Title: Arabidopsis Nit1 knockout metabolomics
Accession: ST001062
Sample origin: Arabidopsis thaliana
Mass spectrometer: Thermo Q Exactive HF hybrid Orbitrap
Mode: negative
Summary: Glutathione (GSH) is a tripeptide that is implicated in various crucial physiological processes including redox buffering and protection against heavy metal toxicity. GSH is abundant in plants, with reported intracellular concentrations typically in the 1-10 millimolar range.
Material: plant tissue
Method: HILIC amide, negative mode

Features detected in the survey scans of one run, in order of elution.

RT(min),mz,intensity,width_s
5.55,221.066,5.0e5,3
5.55,613.237,4.9e5,2
5.55,237.040,4.6e5,10
5.55,161.045,4.1e5,5
5.55,267.072,3.7e5,3
5.55,518.188,3.5e5,4
5.55,193.013,3.3e5,3
5.55,372.115,3.3e5,4
5.55,113.023,3.2e5,3
5.56,365.124,1.2e6,4
5.56,116.927,5.8e5,9
5.56,367.140,3.8e5,6
5.57,233.085,3.5e5,3
5.57,405.177,1.2e6,2
5.57,100.003,4.6e5,6
5.58,319.067,1.4e6,4
5.58,338.089,5.7e5,4
5.58,175.024,5.7e5,10
5.58,256.020,5.6e5,13
5.58,146.965,4.2e5,7
5.58,292.031,3.4e5,11
5.59,315.109,6.0e5,4
5.59,338.148,3.8e5,4
5.59,378.104,3.7e5,3
5.59,321.046,3.6e5,4
5.61,129.018,3.9e6,12
5.61,133.013,3.4e6,5
5.61,99.008,3.4e6,17
5.61,91.002,1.9e6,3
5.61,356.084,1.8e6,4
5.61,111.008,1.7e6,9
5.61,339.092,1.4e6,6
5.61,132.867,8.5e5,8
5.61,145.013,7.6e5,14
5.61,89.023,5.6e5,12
5.61,435.056,5.1e5,3
5.61,72.992,4.6e5,3
5.61,156.066,4.4e5,27
5.61,329.065,4.0e5,5
5.61,83.013,3.8e5,16
5.61,147.029,3.7e5,11
5.61,275.152,2.6e6,4
5.61,347.026,8.9e5,8
5.61,293.088,3.9e5,5
5.61,365.036,3.1e5,7
5.62,299.090,4.8e5,4
5.63,561.158,1.6e6,5
5.63,474.148,7.1e5,4
5.63,85.028,6.1e5,2
5.63,214.880,5.3e5,6
5.63,534.139,5.3e5,5
5.63,326.109,5.2e5,4
5.63,838.243,3.6e5,4
5.64,489.152,1.4e6,3
5.64,351.166,9.6e5,3
5.64,115.002,6.5e5,7
5.64,134.864,5.2e5,9
5.64,535.146,5.2e5,4
5.64,187.860,4.6e5,7
5.64,189.857,3.3e5,7
5.64,405.177,5.7e5,2
5.65,228.993,3.6e6,13
5.65,191.019,2.0e6,11
5.65,133.050,6.0e5,9
5.65,209.066,5.2e5,6
5.65,100.932,4.8e5,2
5.65,387.166,3.6e5,7
5.65,208.985,3.2e5,11
5.66,508.099,2.4e6,3
5.66,464.278,1.4e6,4
5.66,408.043,5.1e5,2
5.66,562.161,3.6e5,5
5.66,565.193,3.6e5,2
5.67,544.168,3.9e6,5
5.67,498.162,6.3e5,5
5.68,103.002,4.5e5,4
5.68,510.075,3.4e5,3
5.68,212.075,4.0e6,132
5.69,407.110,5.9e5,3
5.69,101.023,5.7e5,8
5.69,427.198,3.5e5,4
5.70,341.124,4.5e6,5
5.70,306.962,2.7e6,3
5.70,457.208,1.8e6,3
5.70,411.203,1.5e6,3
5.70,206.049,1.0e6,2
5.70,473.203,8.6e5,5
5.70,221.066,7.0e5,3
5.70,401.109,6.8e5,2
5.70,518.188,5.6e5,4
5.70,344.027,5.3e5,3
5.70,161.045,4.8e5,6
5.70,225.113,3.7e5,5
5.70,413.084,3.6e5,3
5.71,105.011,4.8e5,2
5.71,189.857,4.5e5,2
5.71,214.880,4.1e5,2
5.71,267.072,3.6e5,3
5.71,205.123,3.1e5,3
5.72,187.860,6.9e5,2
5.72,162.838,3.5e5,3
5.72,160.841,3.2e5,2
5.72,100.932,7.0e5,7
5.72,365.124,3.8e5,3
5.72,309.062,3.1e5,4
5.73,320.959,8.6e5,4
5.73,452.019,7.6e5,3
5.73,518.013,7.4e5,4
5.73,241.002,6.9e5,4
5.73,194.927,6.7e5,4
5.73,105.262,6.5e5,3
5.73,98.955,3.4e5,2
5.73,257.994,3.2e5,2
5.74,105.014,2.1e6,4
5.75,841.101,4.7e6,3
5.75,105.011,4.1e6,4
5.75,424.037,1.7e6,4
5.75,223.028,8.8e5,2
5.75,95.951,6.7e5,4
5.75,74.989,6.4e5,3
5.75,105.510,5.6e5,4
5.75,409.721,3.8e5,4
5.75,430.766,3.7e5,4
5.75,74.990,3.6e5,4
5.75,105.512,3.5e5,4
5.75,95.949,4.8e5,3
5.76,178.036,1.2e6,5
5.76,207.051,3.4e5,4
5.77,189.857,3.8e5,2
5.77,214.879,3.8e5,2
5.77,134.894,3.8e5,2
5.77,160.841,3.7e5,2
5.78,656.148,3.6e5,2
5.78,242.015,3.2e5,10
5.79,623.163,1.2e6,3
5.79,195.029,7.7e5,5
5.79,135.011,7.6e5,3
5.79,593.152,3.5e5,3
5.79,223.024,3.6e6,9
5.79,236.005,3.1e6,10
5.79,142.998,2.6e6,9
5.79,145.013,6.7e5,11
5.79,100.932,6.6e5,3
5.80,833.520,1.7e6,3
5.80,371.135,1.1e6,3
5.80,133.050,1.1e6,3
5.80,147.065,5.2e5,9
5.81,831.505,2.1e6,3
5.81,429.177,6.2e5,3
5.81,179.038,4.0e5,9
5.83,431.120,4.8e6,3
5.83,385.114,3.7e6,3
5.83,487.125,1.8e6,3
5.83,473.203,8.1e5,3
5.83,448.110,7.7e5,3
5.83,203.013,7.6e5,2
5.83,89.023,6.9e5,3
5.83,221.118,5.9e5,3
5.83,629.263,5.8e5,4
5.83,101.023,5.5e5,8
5.83,181.017,4.5e5,10
5.83,175.060,4.4e5,7
5.83,325.078,3.6e5,8
5.84,498.162,3.4e6,3
5.84,544.168,3.2e6,3
5.85,173.008,3.4e6,9
5.85,94.980,1.9e6,2
5.85,561.158,1.5e6,3
5.85,133.050,1.1e6,7
5.85,185.031,1.0e6,9
5.85,89.023,8.5e5,1
5.85,228.037,8.1e5,9
5.85,85.028,6.3e5,3
5.85,594.151,5.8e5,2
5.85,534.139,5.3e5,3
5.85,347.026,3.9e5,7
5.85,175.024,3.4e5,12
5.86,99.008,2.3e6,8
5.86,287.008,1.5e6,3
5.86,310.093,1.5e6,4
5.86,112.987,1.0e6,9
5.86,187.860,3.6e5,4
5.86,103.002,3.2e5,10
5.86,237.025,3.1e5,9
5.87,94.980,2.0e6,2
5.87,129.018,3.4e6,11
5.87,197.066,1.9e6,5
5.87,460.132,1.3e6,5
5.87,111.008,1.1e6,7
5.87,179.055,1.0e6,9
5.87,89.023,8.9e5,6
5.87,85.028,6.2e5,4
5.87,535.146,6.1e5,4
5.87,215.032,3.6e5,7
5.87,113.023,3.2e5,9
5.88,365.124,3.7e6,7
5.88,132.867,6.6e5,6
5.88,101.023,5.6e5,8
5.88,197.056,5.0e5,3
5.88,116.927,3.1e5,11
5.89,128.034,4.2e6,13
5.89,191.019,3.9e6,10
5.89,374.059,3.7e6,2
5.89,91.002,1.9e6,11
5.89,459.224,4.3e5,2
5.89,134.864,3.7e5,10
5.89,147.029,3.3e5,12
5.89,369.083,3.2e5,5
5.89,117.018,3.1e5,12
5.90,223.097,4.5e5,5
5.90,242.052,3.7e5,8
5.90,112.984,3.1e5,12
5.92,593.152,4.8e6,3
5.92,451.146,3.5e5,3
5.92,120.995,3.2e5,5
5.93,533.166,6.7e5,2
5.93,208.028,4.5e5,3
5.94,533.105,8.1e5,4
5.94,701.135,6.2e5,3
5.94,396.170,3.1e5,3
5.96,71.012,3.4e6,5
5.96,208.037,3.0e6,3
5.96,164.047,2.9e6,5
5.96,84.769,2.6e6,5
5.96,91.002,1.6e6,3
5.96,193.013,1.4e6,4
5.96,207.029,1.3e6,3
5.96,96.959,7.8e5,2
5.96,163.039,7.7e5,4
5.96,323.042,4.8e5,2
5.96,85.020,4.8e5,5
5.96,75.463,4.3e5,3
5.96,355.067,3.7e5,3
5.96,239.056,3.4e5,4
5.96,84.768,4.2e6,5
5.96,115.002,2.9e6,5
5.96,321.062,2.3e6,5
5.96,438.998,1.8e6,4
5.96,75.462,1.5e6,4
5.96,337.150,9.7e5,2
5.96,371.135,9.2e5,3
5.96,422.042,8.4e5,2
5.96,85.019,7.5e5,5
5.96,179.071,6.3e5,4
5.96,71.011,6.2e5,5
5.96,519.100,5.0e5,4
5.96,75.573,4.8e5,3
5.96,169.788,4.6e5,4
5.96,135.044,3.6e5,3
5.96,68.006,3.3e5,4
5.97,121.028,2.1e6,4
5.97,346.833,3.7e5,3
5.97,513.089,3.5e5,2
5.97,383.063,3.1e5,5
5.99,241.002,2.9e6,2
5.99,98.955,1.8e6,1
5.99,91.002,1.8e6,3
5.99,438.043,1.7e6,3
5.99,225.865,1.7e6,2
5.99,379.943,1.4e6,2
5.99,557.022,1.4e6,2
5.99,119.266,1.4e6,3
5.99,259.013,1.3e6,3
5.99,817.145,9.9e5,3
5.99,176.916,9.5e5,2
5.99,196.923,9.4e5,2
5.99,146.904,8.2e5,1
5.99,119.269,7.3e5,3
5.99,310.093,7.3e5,3
5.99,575.033,7.0e5,1
5.99,320.959,6.1e5,3
5.99,563.101,4.9e5,2
5.99,337.361,3.5e5,2
5.99,340.796,3.4e5,3
6.00,545.022,5.4e5,3
6.00,285.001,4.3e5,2
6.00,74.989,3.1e5,2
6.01,111.763,1.3e6,3
6.01,258.062,6.3e5,3
6.02,527.011,1.7e6,3
6.02,111.766,7.0e5,3
6.02,895.117,4.5e5,2
6.02,787.135,4.2e5,3
6.03,496.079,1.6e6,2
6.03,372.043,8.7e5,2
6.03,485.988,6.5e5,2
6.03,137.986,4.0e5,3
6.03,101.510,3.5e5,2
6.03,338.934,3.3e5,3
6.03,205.044,3.2e5,2
6.03,185.045,3.1e5,3
6.04,128.034,3.5e6,3
6.04,283.086,7.2e5,7
6.04,101.507,7.0e5,2
6.04,503.998,3.7e5,2
6.04,410.021,3.2e5,2
6.06,133.050,1.1e6,3
6.07,128.034,4.1e6,16
6.07,191.019,3.3e6,7
6.07,439.161,2.3e6,5
6.07,369.083,1.2e6,6
6.07,231.932,7.7e5,8
6.07,293.070,5.0e5,8
6.07,101.023,4.0e5,13
6.07,85.028,3.8e5,4
6.07,535.146,5.6e5,3
6.08,323.089,2.3e6,2
6.10,139.998,8.7e5,3
6.10,469.139,6.9e5,2
6.10,463.173,4.9e5,2
6.11,111.008,7.9e5,6
6.11,161.008,3.9e5,5
6.11,416.121,3.6e5,2
6.11,100.932,5.3e5,6
6.11,361.114,4.7e5,2
6.11,353.172,4.4e5,2
6.11,85.028,3.9e5,6
6.12,418.085,2.0e6,2
6.12,659.124,1.4e6,3
6.12,463.049,1.1e6,2
6.12,267.074,5.9e5,3
6.12,89.023,5.7e5,7
6.12,132.867,4.3e5,10
6.12,217.130,4.2e5,2
6.14,514.157,3.2e5,2
6.15,112.984,3.3e5,5
6.15,100.003,3.1e5,10
6.15,236.005,2.9e6,9
6.15,173.008,2.6e6,9
6.15,91.002,1.8e6,6
6.15,112.987,6.4e5,9
6.15,325.078,5.9e5,5
6.15,145.013,4.7e5,11
6.15,356.084,4.6e5,4
6.15,124.983,3.5e5,2
6.15,473.203,3.2e5,2
6.16,341.124,4.1e6,4
6.16,142.998,2.0e6,9
6.16,99.008,1.6e6,6
6.16,133.050,1.4e6,8
6.16,345.109,9.9e5,3
6.16,446.116,8.2e5,2
6.16,111.008,7.8e5,3
6.16,549.086,6.1e5,3
6.17,500.157,2.2e6,5
6.17,495.076,7.3e5,3
6.17,236.056,6.0e5,6
6.18,99.008,1.1e6,3
6.18,481.174,4.4e5,3
6.19,411.088,1.2e6,3
6.19,355.104,6.6e5,4
6.19,187.861,4.7e5,1
6.19,427.062,4.3e5,2
6.19,181.017,3.7e5,11
6.20,534.129,4.3e6,9
6.20,223.025,1.5e6,10
6.20,100.932,9.2e5,3
6.21,357.119,7.9e5,2
6.21,393.134,6.5e5,2
6.21,339.109,5.9e5,3
6.21,388.083,5.5e5,2
6.21,330.047,3.5e5,2
6.21,217.035,6.1e5,2
6.22,550.161,2.0e6,3
6.23,93.972,1.8e6,3
6.23,191.797,7.7e5,4
6.23,190.787,2.7e6,4
6.23,197.394,2.7e6,4
6.23,81.952,1.3e6,4
6.23,63.961,3.4e5,3
6.24,193.307,3.6e6,3
6.24,533.145,1.6e6,3
6.24,197.042,4.5e5,3
6.25,97.276,3.0e6,4
6.25,122.975,1.5e6,5
6.25,97.278,1.3e6,5
6.25,106.980,1.1e6,4
6.25,80.964,8.8e5,3
6.26,79.955,5.0e6,4
6.26,293.975,2.7e6,6
6.26,93.972,1.3e6,2
6.26,528.176,4.4e5,2
6.27,193.309,1.3e6,4
6.27,194.791,1.2e6,7
6.29,432.155,4.2e6,4
6.29,388.071,1.8e6,5
6.29,368.066,1.2e6,3
6.29,375.116,8.8e5,5
6.29,384.061,6.6e5,3
6.29,376.074,4.8e5,3
6.31,365.124,1.9e6,3
6.31,560.181,4.4e5,3
6.32,223.061,4.9e6,7
6.32,374.113,4.9e6,8
6.32,223.025,1.8e6,5
6.32,340.076,1.4e6,8
6.32,666.245,1.3e6,2
6.32,374.077,1.2e6,5
6.32,129.018,1.1e6,7
6.32,100.932,1.0e6,5
